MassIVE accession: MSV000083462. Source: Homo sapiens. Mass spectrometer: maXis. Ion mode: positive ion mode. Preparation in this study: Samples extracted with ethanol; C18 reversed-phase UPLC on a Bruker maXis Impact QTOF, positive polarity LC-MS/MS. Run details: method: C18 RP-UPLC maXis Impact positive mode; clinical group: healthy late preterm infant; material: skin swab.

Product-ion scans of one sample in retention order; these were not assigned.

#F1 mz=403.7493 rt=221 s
1. 89.0628; 90
2. 133.0896; 100
3. 144.0811; 28
4. 177.1142; 30
5. 196.0918; 28
6. 207.0584; 27
7. 218.1052; 27
8. 233.0762; 47
9. 240.1175; 27
10. 251.0857; 56
11. 277.1023; 60
12. 284.1429; 26
13. 381.2018; 50
14. 381.7066; 23

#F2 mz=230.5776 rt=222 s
1. 77.0418; 5
2. 95.0526; 11
3. 105.0371; 91
4. 106.0405; 11
5. 149.0632; 48
6. 150.0664; 6
7. 160.9958; 14
8. 163.0318; 6
9. 179.0064; 31
10. 181.0415; 4
11. 197.0177; 62
12. 198.0206; 6
13. 215.0284; 100
14. 216.0322; 9

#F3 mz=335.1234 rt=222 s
1. 105.0369; 59
2. 145.0214; 6
3. 149.0640; 18
4. 160.9959; 7
5. 163.0322; 18
6. 179.0068; 17
7. 181.0435; 12
8. 197.0175; 33
9. 207.0592; 11
10. 215.0285; 51
11. 225.0706; 8
12. 230.0761; 100
13. 267.0614; 30
14. 285.0722; 49

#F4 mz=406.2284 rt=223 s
1. 58.0465; 19
2. 73.0317; 16
3. 80.0579; 27
4. 89.0629; 83
5. 102.0701; 27
6. 105.0375; 12
7. 124.0836; 32
8. 133.0896; 100
9. 177.1169; 19
10. 233.0868; 17
11. 285.0757; 17
12. 403.7162; 17
13. 404.2173; 12
14. 406.2297; 64

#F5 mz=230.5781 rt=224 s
1. 77.0423; 5
2. 95.0526; 11
3. 105.0373; 100
4. 106.0403; 10
5. 149.0639; 50
6. 150.0682; 7
7. 160.9961; 16
8. 163.0331; 7
9. 179.0070; 36
10. 181.0439; 6
11. 197.0174; 60
12. 198.0215; 6
13. 215.0285; 100
14. 216.0318; 9

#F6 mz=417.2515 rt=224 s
1. 80.0572; 2
2. 89.0630; 17
3. 102.0720; 4
4. 105.0369; 25
5. 124.0846; 2
6. 131.0726; 2
7. 133.0887; 15
8. 149.0637; 100
9. 167.0737; 2
10. 177.1178; 8
11. 211.1025; 16
12. 233.0845; 17
13. 234.0877; 3
14. 247.0931; 3

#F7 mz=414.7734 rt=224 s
1. 80.0580; 10
2. 89.0636; 75
3. 102.0712; 15
4. 111.0775; 8
5. 124.0859; 14
6. 133.0900; 100
7. 144.0800; 8
8. 149.0633; 14
9. 167.0753; 14
10. 168.0813; 8
11. 177.1153; 31
12. 181.0513; 8
13. 221.1447; 13
14. 233.0853; 97

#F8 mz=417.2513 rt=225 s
1. 89.0631; 15
2. 102.0726; 2
3. 105.0366; 22
4. 124.0842; 3
5. 133.0891; 22
6. 144.0806; 5
7. 149.0637; 100
8. 150.0660; 3
9. 167.0762; 3
10. 177.1161; 9
11. 211.1023; 17
12. 229.0814; 5
13. 233.0844; 20
14. 247.0908; 10

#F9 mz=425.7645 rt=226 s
1. 73.0323; 17
2. 89.0628; 97
3. 102.0711; 51
4. 105.0368; 28
5. 124.0839; 28
6. 133.0896; 100
7. 149.0636; 43
8. 150.0678; 22
9. 151.0717; 12
10. 177.1173; 34
11. 230.0770; 19
12. 240.1189; 16
13. 251.0873; 18
14. 403.2196; 14

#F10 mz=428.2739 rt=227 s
1. 58.0476; 12
2. 73.0331; 18
3. 80.0574; 21
4. 87.0480; 19
5. 89.0627; 100
6. 102.0704; 32
7. 105.0362; 21
8. 124.0844; 34
9. 133.0902; 94
10. 149.0639; 7
11. 177.1160; 31
12. 233.0841; 11
13. 425.2361; 12
14. 425.7342; 20

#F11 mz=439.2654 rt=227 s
1. 80.0581; 2
2. 89.0635; 7
3. 102.0696; 1
4. 124.0841; 1
5. 133.0895; 12
6. 149.0642; 1
7. 177.1169; 5
8. 181.0529; 3
9. 221.1434; 1
10. 230.0776; 1
11. 233.0849; 100
12. 234.0884; 4
13. 283.0356; 2
14. 437.2630; 2

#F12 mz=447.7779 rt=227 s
1. 89.0633; 66
2. 133.0896; 100
3. 144.0819; 36
4. 149.0638; 35
5. 177.1171; 45
6. 221.1451; 18
7. 233.0835; 84
8. 234.0876; 57
9. 235.0913; 61
10. 240.1187; 16
11. 251.0877; 23
12. 277.1028; 20
13. 425.2309; 22
14. 425.7354; 20

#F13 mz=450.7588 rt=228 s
1. 89.0628; 16
2. 133.0903; 21
3. 144.0809; 10
4. 149.0647; 4
5. 166.0937; 4
6. 177.1170; 7
7. 221.1451; 5
8. 233.0810; 6
9. 277.1027; 4
10. 425.7381; 5
11. 447.7501; 41
12. 448.2529; 13
13. 449.2369; 8
14. 450.7583; 100

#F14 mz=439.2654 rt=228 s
1. 89.0633; 9
2. 102.0697; 1
3. 105.0372; 2
4. 133.0889; 10
5. 144.0828; 1
6. 149.0632; 1
7. 177.1182; 5
8. 181.0553; 4
9. 221.1446; 1
10. 233.0849; 100
11. 234.0872; 4
12. 263.0870; 1
13. 283.0351; 1
14. 437.2604; 2

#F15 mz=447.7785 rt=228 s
1. 73.0324; 13
2. 89.0629; 69
3. 102.0711; 16
4. 124.0837; 16
5. 133.0901; 100
6. 144.0828; 18
7. 177.1175; 35
8. 218.1011; 10
9. 233.0826; 36
10. 234.0895; 29
11. 235.0902; 19
12. 251.0853; 11
13. 277.1026; 9
14. 425.2346; 19

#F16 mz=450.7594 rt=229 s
1. 73.0317; 13
2. 80.0582; 14
3. 87.0474; 12
4. 89.0632; 68
5. 102.0714; 20
6. 111.0761; 9
7. 124.0841; 28
8. 133.0903; 100
9. 155.1029; 10
10. 177.1176; 27
11. 447.7492; 32
12. 448.2494; 14
13. 449.2322; 9
14. 450.7595; 86

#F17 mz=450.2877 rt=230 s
1. 73.0319; 22
2. 80.0582; 21
3. 87.0490; 15
4. 89.0630; 98
5. 102.0713; 33
6. 111.0751; 10
7. 124.0846; 28
8. 133.0897; 100
9. 177.1173; 33
10. 233.0848; 10
11. 275.0898; 17
12. 447.2490; 39
13. 447.7487; 24
14. 448.2516; 9

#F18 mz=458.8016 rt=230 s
1. 73.0319; 7
2. 80.0585; 8
3. 87.0481; 11
4. 89.0634; 63
5. 102.0704; 16
6. 124.0848; 12
7. 133.0898; 100
8. 134.0929; 7
9. 144.0800; 11
10. 146.0986; 6
11. 155.1022; 5
12. 177.1175; 37
13. 221.1428; 6
14. 233.0838; 15

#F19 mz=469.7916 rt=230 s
1. 89.0630; 67
2. 133.0903; 100
3. 144.0802; 32
4. 166.0953; 11
5. 177.1172; 59
6. 207.0613; 14
7. 221.1440; 17
8. 233.0781; 11
9. 240.1209; 13
10. 251.0864; 12
11. 261.1166; 24
12. 262.1326; 14
13. 277.1047; 12
14. 447.2466; 17

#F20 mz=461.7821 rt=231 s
1. 73.0323; 9
2. 89.0634; 84
3. 102.0717; 20
4. 124.0833; 15
5. 133.0896; 100
6. 134.0950; 7
7. 144.0804; 12
8. 155.1035; 10
9. 177.1163; 52
10. 221.1451; 9
11. 233.0850; 45
12. 234.0869; 8
13. 249.1542; 10
14. 251.1695; 9

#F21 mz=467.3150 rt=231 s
1. 89.0632; 79
2. 124.0840; 19
3. 133.0893; 100
4. 144.0804; 38
5. 166.0898; 13
6. 177.1164; 53
7. 221.1448; 22
8. 233.0773; 14
9. 240.1205; 14
10. 251.0878; 28
11. 261.1185; 14
12. 277.1038; 17
13. 447.2474; 31
14. 465.2515; 17

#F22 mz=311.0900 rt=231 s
1. 92.0529; 17
2. 105.0366; 5
3. 108.0479; 38
4. 141.0565; 5
5. 149.0637; 8
6. 154.0655; 11
7. 155.0732; 7
8. 156.0158; 39
9. 156.0814; 100
10. 157.0828; 6
11. 173.0631; 6
12. 218.0296; 9
13. 245.1107; 13
14. 311.0892; 20

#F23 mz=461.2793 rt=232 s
1. 80.0586; 8
2. 87.0475; 16
3. 89.0626; 77
4. 102.0714; 25
5. 105.0362; 7
6. 124.0846; 11
7. 133.0890; 100
8. 134.0920; 9
9. 144.0832; 24
10. 166.0923; 6
11. 177.1172; 58
12. 221.1435; 15
13. 233.0853; 81
14. 249.1535; 26

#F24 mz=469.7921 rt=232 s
1. 58.0469; 7
2. 73.0315; 15
3. 80.0581; 15
4. 87.0469; 10
5. 89.0633; 74
6. 102.0708; 31
7. 124.0847; 27
8. 133.0892; 100
9. 146.0972; 10
10. 177.1159; 33
11. 233.0834; 7
12. 261.1157; 8
13. 277.1005; 8
14. 467.2719; 10

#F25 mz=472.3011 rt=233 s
1. 73.0321; 12
2. 80.0578; 22
3. 87.0483; 12
4. 89.0635; 85
5. 102.0698; 29
6. 124.0848; 26
7. 133.0896; 100
8. 155.1047; 12
9. 177.1181; 35
10. 233.0839; 21
11. 261.1174; 19
12. 265.1466; 10
13. 469.2629; 47
14. 469.7613; 35

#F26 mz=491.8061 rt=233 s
1. 89.0631; 61
2. 124.0840; 9
3. 133.0889; 100
4. 134.0923; 9
5. 144.0813; 33
6. 166.0944; 24
7. 177.1168; 61
8. 188.1078; 11
9. 218.1057; 13
10. 221.1452; 14
11. 233.0795; 9
12. 240.1185; 16
13. 469.2647; 10
14. 469.7607; 9

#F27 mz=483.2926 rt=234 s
1. 80.0568; 7
2. 89.0629; 54
3. 90.0663; 5
4. 102.0710; 17
5. 124.0855; 18
6. 131.0722; 5
7. 133.0896; 100
8. 134.0940; 10
9. 144.0818; 26
10. 146.0995; 7
11. 166.0944; 7
12. 177.1165; 50
13. 221.1478; 9
14. 481.2551; 5

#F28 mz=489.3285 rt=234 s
1. 89.0634; 56
2. 124.0858; 16
3. 133.0897; 100
4. 144.0811; 32
5. 166.0946; 20
6. 177.1176; 51
7. 188.1090; 9
8. 218.1015; 9
9. 221.1444; 14
10. 233.0785; 10
11. 251.0879; 13
12. 262.1296; 9
13. 277.1072; 15
14. 469.2610; 12

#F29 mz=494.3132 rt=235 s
1. 73.0315; 10
2. 80.0585; 9
3. 89.0634; 69
4. 90.0668; 8
5. 102.0707; 27
6. 124.0845; 21
7. 133.0902; 100
8. 144.0805; 13
9. 146.0980; 11
10. 177.1182; 36
11. 285.0699; 9
12. 491.2740; 50
13. 491.7770; 35
14. 492.2755; 18

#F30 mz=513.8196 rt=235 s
1. 87.0462; 7
2. 89.0631; 65
3. 102.0718; 10
4. 124.0855; 8
5. 133.0898; 100
6. 144.0808; 35
7. 155.1043; 8
8. 166.0952; 21
9. 177.1167; 59
10. 178.1207; 7
11. 188.1087; 8
12. 221.1448; 20
13. 277.1055; 8
14. 491.2764; 9

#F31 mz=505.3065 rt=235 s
1. 80.0582; 7
2. 87.0481; 6
3. 89.0632; 68
4. 102.0707; 15
5. 124.0841; 11
6. 131.0734; 5
7. 133.0897; 100
8. 134.0914; 7
9. 144.0824; 21
10. 146.0985; 5
11. 155.1042; 6
12. 166.0951; 12
13. 177.1171; 43
14. 221.1435; 10

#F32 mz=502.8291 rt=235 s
1. 80.0572; 7
2. 89.0634; 64
3. 90.0670; 5
4. 102.0706; 20
5. 124.0840; 14
6. 133.0898; 100
7. 134.0933; 7
8. 144.0821; 21
9. 146.0963; 5
10. 155.1054; 9
11. 166.0954; 6
12. 177.1176; 42
13. 188.1059; 5
14. 221.1438; 10

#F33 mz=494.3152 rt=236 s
1. 73.0318; 24
2. 80.0571; 18
3. 87.0477; 18
4. 89.0628; 100
5. 102.0711; 40
6. 124.0842; 22
7. 133.0897; 96
8. 144.0811; 10
9. 155.1032; 10
10. 177.1174; 43
11. 285.0716; 19
12. 491.2743; 41
13. 491.7775; 22
14. 492.2799; 11

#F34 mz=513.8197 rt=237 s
1. 73.0334; 5
2. 80.0558; 5
3. 89.0632; 70
4. 102.0711; 20
5. 124.0844; 17
6. 133.0900; 100
7. 144.0814; 26
8. 146.0973; 6
9. 155.1035; 9
10. 166.0955; 16
11. 177.1172; 50
12. 221.1438; 14
13. 262.1336; 5
14. 305.1433; 8

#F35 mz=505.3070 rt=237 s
1. 87.0475; 8
2. 89.0628; 63
3. 102.0703; 15
4. 124.0846; 7
5. 131.0740; 5
6. 133.0898; 100
7. 134.0931; 10
8. 144.0810; 26
9. 146.1004; 6
10. 166.0930; 11
11. 177.1174; 49
12. 178.1214; 8
13. 221.1444; 6
14. 239.1550; 5

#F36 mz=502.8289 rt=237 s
1. 89.0631; 61
2. 102.0701; 12
3. 107.0738; 5
4. 124.0855; 13
5. 133.0895; 100
6. 134.0927; 5
7. 144.0814; 14
8. 146.0991; 7
9. 166.0956; 6
10. 177.1163; 32
11. 221.1458; 11
12. 277.1112; 5
13. 285.0746; 7
14. 293.1424; 5

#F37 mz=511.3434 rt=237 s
1. 73.0322; 9
2. 87.0477; 8
3. 89.0631; 56
4. 102.0722; 22
5. 124.0849; 17
6. 133.0903; 100
7. 144.0798; 22
8. 166.0944; 21
9. 177.1176; 48
10. 188.1068; 8
11. 221.1452; 16
12. 251.0884; 8
13. 305.1447; 16
14. 491.2748; 9

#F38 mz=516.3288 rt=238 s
1. 73.0321; 13
2. 80.0571; 11
3. 87.0479; 12
4. 89.0635; 80
5. 102.0718; 28
6. 124.0841; 20
7. 133.0901; 100
8. 144.0807; 12
9. 155.1055; 8
10. 177.1174; 29
11. 305.1437; 13
12. 513.2905; 36
13. 513.7925; 33
14. 514.2975; 9

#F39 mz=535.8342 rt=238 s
1. 89.0639; 55
2. 102.0713; 14
3. 124.0841; 10
4. 131.0737; 6
5. 133.0900; 100
6. 144.0808; 49
7. 166.0954; 26
8. 177.1171; 53
9. 178.1182; 6
10. 188.1088; 13
11. 221.1460; 18
12. 265.1756; 6
13. 283.1805; 8
14. 513.2933; 7

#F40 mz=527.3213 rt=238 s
1. 80.0582; 8
2. 87.0479; 9
3. 89.0632; 66
4. 102.0714; 18
5. 124.0836; 17
6. 131.0760; 6
7. 133.0905; 100
8. 134.0936; 8
9. 144.0818; 17
10. 166.0952; 12
11. 177.1168; 52
12. 178.1203; 10
13. 188.1054; 6
14. 221.1453; 11

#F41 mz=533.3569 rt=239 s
1. 87.0467; 6
2. 89.0636; 57
3. 124.0852; 11
4. 133.0899; 100
5. 144.0803; 28
6. 146.0991; 6
7. 155.1024; 8
8. 166.0957; 24
9. 177.1172; 50
10. 188.1079; 8
11. 221.1453; 20
12. 277.1092; 7
13. 325.1380; 6
14. 513.2881; 8

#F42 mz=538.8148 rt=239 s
1. 89.0634; 14
2. 102.0707; 3
3. 124.0841; 7
4. 133.0902; 27
5. 144.0813; 9
6. 155.1044; 3
7. 166.0953; 3
8. 177.1172; 12
9. 337.1154; 4
10. 535.3022; 4
11. 535.8036; 10
12. 536.3044; 3
13. 537.3064; 3
14. 538.8138; 100

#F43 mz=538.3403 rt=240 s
1. 80.0590; 10
2. 89.0633; 56
3. 102.0710; 23
4. 124.0850; 17
5. 133.0904; 100
6. 134.0924; 6
7. 144.0817; 18
8. 155.1032; 9
9. 177.1180; 36
10. 221.1459; 10
11. 337.1139; 6
12. 535.3045; 38
13. 535.8058; 28
14. 536.3062; 14

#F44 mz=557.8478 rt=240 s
1. 89.0637; 49
2. 102.0715; 8
3. 124.0848; 10
4. 133.0902; 100
5. 134.0934; 7
6. 144.0810; 40
7. 155.1051; 7
8. 166.0962; 27
9. 177.1182; 57
10. 178.1206; 7
11. 188.1089; 19
12. 221.1457; 18
13. 259.0925; 8
14. 277.1045; 13

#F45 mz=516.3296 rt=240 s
1. 73.0310; 10
2. 80.0582; 22
3. 87.0477; 12
4. 89.0631; 78
5. 102.0717; 43
6. 111.0775; 21
7. 124.0870; 28
8. 133.0898; 100
9. 144.0840; 17
10. 177.1166; 27
11. 305.1418; 13
12. 337.1146; 9
13. 513.2949; 29
14. 513.8016; 12

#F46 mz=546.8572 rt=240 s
1. 87.0474; 4
2. 89.0635; 29
3. 102.0706; 9
4. 124.0859; 6
5. 133.0904; 52
6. 144.0805; 9
7. 146.0971; 4
8. 155.1038; 4
9. 177.1178; 24
10. 221.1456; 9
11. 233.0859; 14
12. 337.1155; 100
13. 338.1187; 18
14. 339.1215; 4

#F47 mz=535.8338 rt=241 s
1. 80.0578; 15
2. 89.0632; 60
3. 102.0712; 25
4. 124.0852; 22
5. 133.0898; 100
6. 134.0923; 8
7. 144.0816; 19
8. 146.0986; 10
9. 155.1049; 14
10. 166.0948; 7
11. 177.1170; 38
12. 221.1458; 9
13. 261.1090; 10
14. 337.1122; 7

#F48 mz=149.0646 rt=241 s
1. 77.0426; 10
2. 95.0530; 35
3. 105.0376; 100
4. 106.0449; 4
5. 149.0637; 15

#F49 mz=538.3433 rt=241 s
1. 73.0338; 12
2. 80.0578; 15
3. 89.0630; 59
4. 102.0715; 23
5. 124.0844; 23
6. 133.0900; 100
7. 144.0821; 16
8. 166.0963; 11
9. 177.1180; 48
10. 261.1078; 15
11. 337.1172; 14
12. 535.3054; 26
13. 535.8087; 24
14. 536.3087; 10

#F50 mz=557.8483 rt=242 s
1. 80.0572; 6
2. 87.0485; 8
3. 89.0634; 54
4. 102.0704; 18
5. 124.0843; 21
6. 133.0905; 100
7. 134.0927; 6
8. 144.0821; 22
9. 155.1046; 10
10. 166.0961; 11
11. 177.1180; 44
12. 188.1102; 7
13. 221.1444; 8
14. 277.1048; 11

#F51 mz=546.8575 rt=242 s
1. 89.0632; 12
2. 102.0720; 5
3. 124.0827; 4
4. 133.0900; 24
5. 144.0821; 7
6. 155.1040; 2
7. 166.0950; 2
8. 177.1187; 15
9. 221.1422; 2
10. 233.0855; 15
11. 234.0869; 2
12. 337.1150; 100
13. 338.1178; 19
14. 339.1192; 2

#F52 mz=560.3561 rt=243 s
1. 89.0636; 49
2. 102.0710; 21
3. 111.0770; 12
4. 124.0839; 23
5. 133.0902; 100
6. 144.0817; 10
7. 146.1014; 8
8. 155.1042; 12
9. 166.0936; 10
10. 177.1180; 42
11. 188.1085; 9
12. 337.1170; 26
13. 557.3229; 27
14. 557.8206; 20

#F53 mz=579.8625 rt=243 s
1. 89.0631; 48
2. 102.0714; 16
3. 124.0845; 14
4. 133.0904; 100
5. 144.0818; 36
6. 146.0968; 7
7. 155.1026; 11
8. 166.0955; 29
9. 177.1180; 55
10. 178.1201; 6
11. 188.1080; 11
12. 221.1445; 12
13. 267.1651; 9
14. 337.1171; 9

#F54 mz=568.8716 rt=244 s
1. 89.0633; 67
2. 102.0719; 19
3. 124.0851; 17
4. 131.0739; 8
5. 133.0900; 100
6. 144.0828; 18
7. 146.1014; 11
8. 155.1039; 21
9. 166.0950; 17
10. 177.1180; 56
11. 221.1418; 24
12. 283.1805; 6
13. 337.1103; 7
14. 567.3273; 13

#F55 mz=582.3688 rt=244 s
1. 80.0596; 12
2. 89.0638; 51
3. 102.0717; 22
4. 124.0858; 26
5. 133.0901; 100
6. 144.0816; 24
7. 155.1046; 11
8. 166.0950; 12
9. 177.1186; 39
10. 267.1663; 12
11. 337.1137; 10
12. 579.3336; 32
13. 579.8362; 20
14. 580.3356; 14

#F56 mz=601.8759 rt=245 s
1. 89.0631; 65
2. 102.0708; 11
3. 124.0846; 16
4. 133.0905; 100
5. 144.0813; 65
6. 146.0980; 11
7. 155.1041; 14
8. 166.0947; 39
9. 177.1168; 67
10. 188.1086; 20
11. 221.1451; 24
12. 283.1848; 8
13. 407.0702; 10
14. 409.0668; 9

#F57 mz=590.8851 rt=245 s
1. 87.0482; 5
2. 89.0634; 35
3. 102.0713; 16
4. 124.0821; 8
5. 131.0736; 6
6. 133.0902; 100
7. 144.0822; 16
8. 146.0984; 8
9. 155.1051; 7
10. 166.0950; 10
11. 177.1175; 52
12. 221.1475; 12
13. 337.1142; 10
14. 365.1489; 7

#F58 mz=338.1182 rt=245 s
1. 215.0305; 89
2. 338.1205; 100

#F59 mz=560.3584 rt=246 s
1. 80.0575; 13
2. 89.0646; 59
3. 102.0726; 38
4. 133.0902; 72
5. 144.0788; 11
6. 155.1015; 17
7. 177.1183; 33
8. 233.0853; 15
9. 249.1562; 27
10. 337.1161; 100
11. 349.2060; 26
12. 365.1518; 14
13. 557.3222; 25
14. 558.3223; 13

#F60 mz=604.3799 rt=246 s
1. 89.0634; 52
2. 102.0698; 12
3. 124.0844; 14
4. 133.0901; 100
5. 144.0835; 25
6. 146.0985; 9
7. 155.1057; 10
8. 166.0965; 14
9. 177.1182; 38
10. 188.1125; 15
11. 221.1447; 14
12. 601.3463; 35
13. 601.8495; 21
14. 602.3502; 11
